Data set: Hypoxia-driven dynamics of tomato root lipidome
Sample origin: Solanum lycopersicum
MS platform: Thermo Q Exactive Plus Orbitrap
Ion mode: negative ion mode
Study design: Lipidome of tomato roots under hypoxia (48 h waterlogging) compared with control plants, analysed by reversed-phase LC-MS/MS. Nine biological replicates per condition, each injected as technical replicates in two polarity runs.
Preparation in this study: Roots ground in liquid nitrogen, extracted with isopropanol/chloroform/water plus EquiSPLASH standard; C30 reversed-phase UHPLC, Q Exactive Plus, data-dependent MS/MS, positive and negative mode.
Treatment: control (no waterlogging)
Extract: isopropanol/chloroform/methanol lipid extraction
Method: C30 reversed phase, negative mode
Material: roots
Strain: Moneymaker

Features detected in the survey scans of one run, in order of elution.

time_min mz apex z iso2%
24.66 101.9227 8.6e4 - -
24.66 112.9976 8.3e4 - -
24.69 146.9224 3.2e5 - -
24.77 738.6622 8.1e5 1 13
24.77 165.0399 2.5e5 - -
24.77 313.0788 2.2e5 - -
24.77 223.0280 1.2e5 - -
24.79 239.0595 3.4e5 - -
24.79 817.6507 9.6e4 1 -
24.83 756.6727 4.8e5 1 16
24.83 741.6257 2.6e5 1 -
24.83 112.9978 9.5e4 - -
24.86 828.6494 8.7e5 1 15
24.86 824.6612 1.6e5 - -
24.86 112.9450 1.5e5 - -
24.89 781.6679 1.4e5 - -
24.89 939.6872 1.0e5 1 -
24.91 551.1989 4.2e5 1 -
24.91 597.1889 3.6e5 1 -
24.91 228.9055 3.0e5 - -
24.91 290.8658 2.0e5 - -
24.91 236.0827 2.0e5 - -
24.91 157.9000 1.8e5 - -
24.91 112.9803 1.6e5 - -
24.91 926.7093 1.5e5 - -
24.91 286.8654 9.1e4 - -
24.91 292.8679 8.5e4 - -
24.94 113.9249 5.4e5 - -
24.94 156.9800 5.4e5 - -
24.94 736.6469 3.5e5 1 -
24.94 159.9779 3.1e5 - -
24.94 160.9728 2.9e5 - -
24.94 342.8551 1.4e5 - -
24.94 288.8650 1.4e5 - -
24.94 194.8776 1.3e5 - -
24.94 190.8797 1.1e5 - -
24.94 251.8853 1.0e5 - -
24.94 146.9265 9.5e4 - -
24.94 118.9315 9.5e4 - -
24.94 206.9722 9.3e4 - -
